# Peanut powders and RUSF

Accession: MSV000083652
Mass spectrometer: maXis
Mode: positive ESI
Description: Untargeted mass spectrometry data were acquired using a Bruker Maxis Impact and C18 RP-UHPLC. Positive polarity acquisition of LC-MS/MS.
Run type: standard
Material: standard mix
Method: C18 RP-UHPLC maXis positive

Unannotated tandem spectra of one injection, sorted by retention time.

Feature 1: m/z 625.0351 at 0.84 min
622.029	100
623.032	20
540.006	12
477.990	4
558.017	4
475.993	3
393.970	3
455.986	2
413.976	2
541.009	2
415.973	2
331.953	1
351.960	1

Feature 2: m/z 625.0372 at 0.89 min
622.029	100
623.032	19
540.006	13
477.990	5
558.017	4
393.970	3
475.993	3
455.988	2
541.010	2
413.977	2
415.972	2
331.953	2
351.959	1

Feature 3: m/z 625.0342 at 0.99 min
622.029	100
623.032	18
540.005	11
477.989	4
558.018	4
475.994	3
393.970	3
455.987	2
415.972	2
413.978	2
541.009	2
331.953	1
351.959	1

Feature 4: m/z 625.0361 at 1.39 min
622.028	100
623.031	19
540.006	12
477.989	5
558.016	4
393.969	3
455.987	2
475.992	2
413.976	2
415.971	2
541.009	1
331.954	1
289.941	1
351.960	1

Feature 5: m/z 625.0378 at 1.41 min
622.029	100
623.031	18
540.006	12
477.990	4
558.015	4
393.970	3
475.993	2
455.987	2
415.973	2
541.008	2
413.976	2
331.952	1

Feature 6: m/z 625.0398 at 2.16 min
622.029	100
623.031	19
540.006	11
477.990	4
558.017	4
393.970	3
475.994	2
455.988	2
415.972	2
541.009	2
413.976	2
331.954	1

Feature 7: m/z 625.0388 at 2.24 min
622.029	100
623.032	19
540.007	11
477.990	4
558.017	4
475.994	3
393.970	2
455.987	2
541.008	2
413.975	2
415.973	2
331.953	1

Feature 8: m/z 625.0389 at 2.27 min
622.029	100
623.031	20
540.005	11
477.989	4
558.017	4
393.970	3
475.993	2
455.984	2
541.008	2
415.971	2
413.977	1
331.954	1
351.960	1

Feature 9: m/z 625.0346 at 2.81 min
622.029	100
623.032	18
540.006	11
477.990	4
558.017	4
475.993	2
393.970	2
455.987	2
541.006	2
413.976	2
415.974	2
331.953	1

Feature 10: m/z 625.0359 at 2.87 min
622.028	100
623.031	18
540.005	12
477.989	5
558.017	4
475.994	3
393.970	3
455.988	2
413.977	2
541.009	2
331.953	1
415.972	1
351.958	1

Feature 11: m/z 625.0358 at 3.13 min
622.029	100
623.032	18
540.005	11
477.990	5
558.017	4
475.992	3
393.970	3
455.986	2
413.978	2
541.008	1
415.971	1
331.954	1

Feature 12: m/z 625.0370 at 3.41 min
622.029	100
623.033	19
540.006	12
477.988	4
558.016	4
393.970	2
475.994	2
455.988	2
415.972	2
331.953	2
541.010	2
413.977	1

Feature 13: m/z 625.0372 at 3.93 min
622.029	100
623.031	18
540.005	12
558.017	4
477.989	4
393.970	3
475.993	3
455.988	2
541.006	2
413.977	2
331.954	2
415.971	1
351.960	1

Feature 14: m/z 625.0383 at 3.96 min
622.029	100
623.032	17
540.005	12
477.988	4
558.018	4
393.970	3
475.994	2
413.976	2
541.008	2
455.988	2
415.971	2
331.954	1
351.959	1

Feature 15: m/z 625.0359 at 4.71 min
622.029	100
623.031	18
540.005	12
477.988	5
558.016	4
475.995	3
455.987	3
393.970	3
331.952	2
541.012	2
415.970	2
413.976	2
289.942	1
351.959	1

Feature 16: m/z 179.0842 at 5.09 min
179.083	100
177.065	39
91.054	26

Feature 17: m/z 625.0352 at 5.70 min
622.028	100
623.032	18
540.005	12
477.989	4
558.017	3
475.993	2
393.970	2
455.987	2
413.976	2
415.972	1
541.011	1
331.953	1

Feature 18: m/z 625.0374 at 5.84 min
622.029	100
623.032	18
540.006	10
477.989	4
558.017	4
393.969	3
475.993	3
455.988	2
541.008	2
415.972	2
413.976	2
331.954	1

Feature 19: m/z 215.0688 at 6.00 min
184.111	100
212.105	87
213.111	11
84.997	10
185.113	10
156.083	7
84.960	6
162.092	5
129.068	4
90.901	4
180.076	3
103.011	3
131.926	3
154.066	3

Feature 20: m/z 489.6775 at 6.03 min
342.117	100
333.111	85
328.101	56
268.095	54
319.095	37
314.087	23
305.081	18
343.119	13
269.099	12
370.096	9
334.113	9
489.678	8
388.107	6
316.085	6
320.100	6
240.068	5
258.081	5
298.074	4

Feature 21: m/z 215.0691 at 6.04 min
212.106	100
184.110	91
156.079	12
185.115	10
213.110	7
131.928	7
168.077	6
103.002	6

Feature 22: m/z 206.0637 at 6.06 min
184.111	100
84.960	27
162.527	23
103.052	20

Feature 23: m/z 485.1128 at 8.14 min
485.109	100
203.111	7
128.952	5
351.213	5
219.113	4
245.126	4

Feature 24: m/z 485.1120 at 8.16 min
485.114	100
219.114	7
128.953	6
260.150	5

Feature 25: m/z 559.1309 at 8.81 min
559.130	100
301.212	3

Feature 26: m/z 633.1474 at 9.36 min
633.149	100
311.295	11
283.264	8
90.976	7
200.951	6
184.891	6
128.951	5

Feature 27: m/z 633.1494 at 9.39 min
633.151	100
357.069	3
631.454	3
223.061	2
343.007	2
226.955	2
283.047	2
184.890	2
358.066	1

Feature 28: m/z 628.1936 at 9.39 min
355.069	100
223.062	82
281.050	61
266.999	51
356.063	39
371.101	39
625.042	32
285.006	31
297.080	31
429.087	29
357.067	27
299.061	27
341.011	26
359.025	24
373.104	22
625.295	22
207.029	21
286.009	21

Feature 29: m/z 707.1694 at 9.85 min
707.171	100
200.952	12
705.517	6
357.066	5
216.924	5

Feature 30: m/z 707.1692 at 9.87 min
707.169	100
200.949	3
184.889	2
216.922	2
704.520	1
355.074	1
356.069	1

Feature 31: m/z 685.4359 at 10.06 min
685.436	100
184.889	8
158.962	5
683.431	4
252.878	4
216.922	3
284.801	3

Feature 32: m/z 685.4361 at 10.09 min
685.434	100
184.886	4
284.809	3
80.946	3

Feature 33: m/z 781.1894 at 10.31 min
781.189	100
216.923	6
779.520	5
506.697	4
226.948	4
342.765	3
123.042	3

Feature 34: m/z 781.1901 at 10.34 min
781.190	100
356.074	3
779.519	2
223.060	2
284.817	2
373.097	2
357.072	2

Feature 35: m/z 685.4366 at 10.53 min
685.435	100
683.456	3
226.949	2
216.922	2
184.889	2
218.918	2
158.970	2
371.165	2
175.033	2
221.107	2
252.879	2

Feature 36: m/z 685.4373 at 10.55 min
685.437	100
683.457	4
226.948	3
90.976	2
64.977	2
200.945	1

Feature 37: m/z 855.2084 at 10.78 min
855.204	100
355.072	12
226.953	10
299.060	7
216.920	7
341.012	7
359.030	6
356.064	6

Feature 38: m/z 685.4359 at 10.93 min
685.436	100
226.950	2
216.919	2
90.976	2
683.418	1
218.918	1
683.536	1
158.961	1
197.076	1
683.607	1
265.106	1
193.081	1

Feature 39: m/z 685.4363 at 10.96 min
685.435	100
216.919	2
158.963	1
683.452	1
226.949	1
243.941	1
683.620	1
683.390	1
197.079	1
307.144	1
295.151	1
237.110	1

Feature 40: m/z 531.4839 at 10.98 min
531.487	100
158.962	27
90.976	16
200.949	10
529.404	9
226.952	7
529.454	4
184.892	3
337.127	3

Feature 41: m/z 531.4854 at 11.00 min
531.486	100
158.963	18
226.950	7
529.403	5
90.974	5
529.456	4
123.040	3
200.951	2
529.354	2
259.123	2
206.897	2

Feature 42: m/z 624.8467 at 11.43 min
622.029	100
623.033	17
540.005	14
477.989	4
158.963	4
226.949	3
558.017	3
455.986	3
475.990	2
216.921	2
200.950	2
541.010	2
331.953	2
478.993	2
393.968	1
623.318	1
413.975	1
90.976	1

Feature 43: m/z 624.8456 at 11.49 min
622.028	100
623.031	16
540.005	13
226.949	4
477.987	4
558.015	4
216.922	3
158.964	3
475.997	3
200.951	2
393.968	2
455.989	2
351.959	2
541.009	2
415.972	2
457.997	1
621.921	1
353.955	1

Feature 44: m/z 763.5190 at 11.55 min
101.070	100
226.948	28
216.920	15
158.963	13
200.951	6
352.897	6
362.927	5
102.072	5
100.112	4
218.910	3
227.956	3
123.043	3
422.871	3

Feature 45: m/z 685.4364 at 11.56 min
685.436	100

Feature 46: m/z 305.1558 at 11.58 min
305.157	100
249.107	10
303.139	5

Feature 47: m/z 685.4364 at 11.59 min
685.437	100

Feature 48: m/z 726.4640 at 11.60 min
685.436	100
686.441	51
687.443	12
688.448	2

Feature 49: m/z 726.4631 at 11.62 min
685.436	100
686.439	51
687.443	11
688.445	2

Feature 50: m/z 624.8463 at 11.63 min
622.029	100
623.031	15
540.005	11
226.949	6
477.990	3
558.015	3
216.921	3
475.996	3
393.970	2
457.985	2
541.016	2
158.965	2
413.972	2
455.984	2
200.951	1
621.927	1
289.944	1
331.950	1

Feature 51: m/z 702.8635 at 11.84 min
226.949	100
158.963	48
362.923	18
294.938	9
700.638	8
251.123	7
430.909	7
349.157	6
699.631	6
227.955	6
700.377	5

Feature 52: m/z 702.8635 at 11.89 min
226.951	100
158.964	26
362.927	18
197.079	7
295.152	6
637.556	5
90.975	4
699.618	4
227.959	4
430.904	4

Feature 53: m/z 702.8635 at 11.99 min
226.950	100
158.961	32
362.922	16
294.936	8
430.916	8
90.976	7
227.949	6
216.919	6
193.082	4
209.074	4

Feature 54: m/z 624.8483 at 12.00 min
622.029	100
623.034	18
540.008	11
558.020	4
477.996	4
216.923	3
226.951	2
158.964	2
475.997	2
331.954	2
413.975	2
455.987	2
393.969	2
541.006	2
90.977	2
200.951	2
478.997	2
289.936	1

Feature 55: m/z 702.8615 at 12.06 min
226.951	100
158.963	39
362.925	17
294.936	10
227.953	7
699.632	6
430.908	5
90.974	4
699.383	4
699.583	4
237.106	4
700.626	3

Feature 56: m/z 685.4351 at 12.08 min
685.436	100
226.950	3
683.632	2
158.962	2
200.947	1
107.964	1
683.589	1
683.428	1
421.238	1

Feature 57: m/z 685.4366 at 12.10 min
685.435	100
683.630	3
226.952	3
243.942	2
683.340	2
123.042	2
683.436	2
683.553	1
295.157	1
387.320	1

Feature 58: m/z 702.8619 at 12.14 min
226.950	100
158.962	25
362.926	14
294.934	6
430.913	6
700.629	5
90.974	4
228.958	4
699.629	4
123.040	3
227.954	3
641.585	3
237.111	3
160.964	3

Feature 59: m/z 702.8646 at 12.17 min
226.950	100
158.963	29
362.929	18
430.908	8
90.976	8
227.952	4
699.622	4
700.625	3
200.948	3
393.223	3
699.984	3

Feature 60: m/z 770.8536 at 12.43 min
226.950	100
430.913	21
362.925	19
158.963	16
294.939	7
421.222	4
437.210	4
292.963	4
293.131	4
